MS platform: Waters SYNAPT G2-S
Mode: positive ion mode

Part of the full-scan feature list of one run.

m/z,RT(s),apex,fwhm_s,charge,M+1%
371.0627,27,5.1e2,37,-,-
640.5808,27,4.1e2,42,-,-
372.6589,27,4.0e2,29,-,-
374.6534,27,3.5e2,20,-,-
522.5991,31,7.2e2,29,-,-
832.6917,31,6.7e2,37,-,-
830.6609,31,5.6e2,33,-,-
345.1660,31,4.6e2,32,-,-
706.4950,31,3.3e2,32,-,-
504.1037,35,6.6e2,37,-,-
773.5937,35,4.4e2,44,-,-
461.1941,35,4.0e2,45,-,-
367.1525,39,6.1e2,44,-,-
788.6184,39,4.6e2,29,-,-
836.2239,43,1.3e3,24,1,62
102.0920,43,4.7e2,45,-,-
527.2443,43,4.6e2,41,-,-
747.5484,43,4.1e2,20,-,-
709.1239,43,4.0e2,32,-,-
498.2362,43,3.8e2,33,-,-
837.5972,43,3.8e2,33,-,-
746.5479,43,3.4e2,29,-,-
289.1432,47,9.7e2,20,-,-
844.6970,47,6.2e2,29,-,-
708.1343,47,5.9e2,25,-,-
410.1885,47,5.1e2,25,-,-
750.5651,47,5.1e2,44,-,-
470.5775,47,3.8e2,45,-,-
753.2346,47,3.8e2,37,-,-
794.7200,47,3.4e2,32,-,-
343.2977,52,7.1e2,29,-,-
703.4164,52,6.5e2,41,-,-
365.1354,52,4.5e2,29,-,-
179.0357,52,4.4e2,41,-,-
567.3279,52,4.3e2,20,-,-
452.6073,52,4.1e2,32,-,-
673.3347,55,6.1e2,20,-,-
844.6709,55,5.9e2,20,-,-
346.3088,60,1.1e3,45,-,-
815.6412,60,1.1e3,49,-,-
322.2130,60,5.6e2,24,-,-
322.7146,60,5.6e2,49,-,-
383.2520,60,4.7e2,32,-,-
833.6842,60,3.5e2,41,-,-
351.1007,64,9.2e2,20,-,-
830.6694,64,7.9e2,32,-,-
347.7362,64,4.7e2,29,-,-
745.5447,64,4.6e2,15,-,-
311.2362,76,5.9e3,17,-,-
109.1016,76,5.5e3,17,-,-
133.0648,81,4.5e3,17,-,-
693.4506,81,2.3e3,26,-,-
268.1439,84,6.9e3,16,-,-
345.2053,84,6.3e3,16,-,-
327.1994,84,4.0e3,22,-,-
445.2903,89,6.9e3,30,-,-
830.5087,102,4.6e3,21,-,-
738.4473,106,4.6e3,21,-,-
540.2469,111,5.8e3,30,-,-
371.2569,111,2.1e3,34,-,-
590.3200,115,6.5e3,30,-,-
126.0223,115,6.4e3,16,-,-
327.2004,115,6.3e3,38,-,-
520.2733,115,5.6e3,16,-,-
349.1822,115,5.3e3,30,-,-
393.2080,115,5.1e3,33,-,-
411.1827,115,3.7e3,30,-,-
106.0292,115,3.1e3,33,-,-
159.1170,115,3.0e3,12,-,-
513.2978,123,3.1e3,33,-,-
646.3336,123,2.6e3,16,-,-
686.3239,123,2.3e3,16,-,-
202.1804,123,1.7e3,30,-,-
288.2166,127,7.6e3,16,-,-
702.2974,127,3.6e3,21,-,-
799.5341,127,3.4e3,56,-,-
435.2049,127,2.3e3,59,-,-
664.4545,127,1.6e3,42,-,-
432.2791,132,7.2e3,33,-,-
596.2982,132,5.6e3,42,-,-
634.2546,132,3.5e3,21,-,-
122.0240,132,3.3e3,21,-,-
722.5060,132,2.8e3,30,-,-
618.2780,132,2.5e3,26,-,-
154.0500,132,1.5e3,21,-,-
616.4609,132,1.5e3,38,-,-
849.5567,132,1.3e3,22,-,-
561.3579,132,1.2e3,33,-,-
178.1439,132,1.1e3,17,-,-
301.2150,132,1.1e3,17,-,-
506.3165,132,9.6e2,21,-,-
631.3142,135,5.9e3,22,-,-
547.3300,135,3.7e3,21,-,-
430.2424,135,2.6e3,46,-,-
713.4173,135,2.1e3,30,-,-
825.5514,135,1.9e3,55,-,-
249.1345,135,1.9e3,50,-,-
237.1346,135,1.9e3,71,-,-
373.2340,135,1.6e3,17,-,-
181.1701,135,1.2e3,30,-,-
823.5278,140,2.9e3,21,1,81
316.2110,140,2.4e3,38,-,-
268.1466,140,2.1e3,42,-,-
849.5035,140,2.0e3,38,-,-
485.3569,140,2.0e3,26,-,-
831.4961,140,1.8e3,30,1,58
209.1722,140,1.6e3,26,-,-
167.1174,140,1.4e3,17,-,-
662.3258,140,1.3e3,33,-,-
285.3342,140,1.0e3,21,-,-
828.5086,144,7.7e3,26,1,39
789.4436,144,2.3e3,12,-,-
181.1084,144,2.2e3,33,-,-
769.4684,144,2.0e3,17,-,-
572.4349,144,2.0e3,26,-,-
613.1817,144,1.8e3,151,-,-
112.8966,144,1.4e3,17,-,-
800.5441,144,1.2e3,30,-,-
820.5826,144,1.1e3,35,-,-
405.1598,144,1.1e3,26,-,-
346.3098,144,1.0e3,46,-,-
122.0716,149,4.7e3,35,-,-
284.1137,149,4.1e3,33,-,-
726.0969,149,2.8e3,68,-,-
705.1290,149,2.5e3,46,1,68
681.4153,149,2.1e3,38,-,-
266.1610,149,2.1e3,38,-,-
823.5550,149,2.0e3,50,-,-
230.1407,149,1.8e3,21,-,-
688.1967,149,1.8e3,181,-,-
103.9560,149,1.7e3,136,-,-
836.6026,149,1.7e3,47,-,-
725.4424,149,1.5e3,30,-,-
319.1931,149,1.2e3,47,-,-
597.2984,149,1.2e3,26,-,-
357.1588,149,1.0e3,35,-,-
248.1505,153,3.6e3,54,-,-
640.3427,153,2.8e3,30,-,-
463.3033,153,2.4e3,47,-,-
489.3151,153,2.3e3,42,-,-
634.1909,153,1.8e3,68,-,-
654.2991,153,1.8e3,38,-,-
710.1221,153,1.7e3,64,-,-
651.1689,153,1.4e3,89,-,-
323.1951,153,1.2e3,38,-,-
321.2091,153,1.2e3,35,-,-
518.2319,156,6.2e3,21,1,35
413.2650,156,6.0e3,26,-,-
502.2586,156,5.0e3,26,1,38
428.3721,156,4.5e3,25,-,-
484.2466,156,4.4e3,25,-,-
632.4043,156,4.0e3,26,-,-
183.1161,156,3.8e3,33,-,-
199.1484,156,3.4e3,30,-,-
157.1001,156,3.1e3,30,-,-
213.1638,156,2.9e3,26,-,-
225.1633,156,2.8e3,21,-,-
368.1878,156,2.5e3,17,-,-
179.0847,156,2.5e3,30,-,-
185.1323,156,2.3e3,30,-,-
237.1626,156,2.3e3,25,-,-
141.0700,156,2.3e3,30,-,-
128.0625,156,2.2e3,25,-,-
229.1569,156,2.1e3,42,-,-
152.0620,156,2.1e3,21,-,-
516.2993,156,2.0e3,25,-,-
171.1161,156,1.9e3,30,-,-
223.1477,156,1.8e3,59,-,-
598.3324,156,1.8e3,17,-,-
794.5627,156,1.6e3,38,-,-
143.0847,156,1.5e3,106,-,-
145.1016,156,1.5e3,63,-,-
322.2122,156,1.5e3,47,-,-
253.1940,156,1.3e3,130,-,-
296.2941,156,1.1e3,89,-,-
139.0982,161,7.9e3,35,-,-
426.3558,161,6.2e3,42,1,27
126.0223,161,5.1e3,30,-,-
420.2185,161,3.4e3,21,-,-
211.1475,161,3.3e3,25,-,-
352.1568,161,3.3e3,21,-,-
612.3053,161,3.2e3,37,-,-
208.0637,161,3.2e3,21,-,-
466.2665,161,3.1e3,21,-,-
354.1720,161,3.0e3,17,-,-
411.2284,161,3.0e3,21,-,-
558.2500,161,2.8e3,26,-,-
211.1186,161,2.6e3,33,-,-
293.2261,161,2.5e3,33,-,-
577.3650,161,2.5e3,25,-,-
295.2036,161,2.4e3,17,-,-
812.6040,161,2.4e3,30,-,-
241.1587,161,2.4e3,17,-,-
165.0695,161,2.3e3,30,-,-
155.0857,161,1.9e3,30,-,-
500.2216,161,1.7e3,30,-,-
357.0680,161,1.4e3,38,-,-
181.1005,161,1.4e3,33,-,-
239.1782,161,1.3e3,38,-,-
424.3405,165,6.8e3,33,1,31
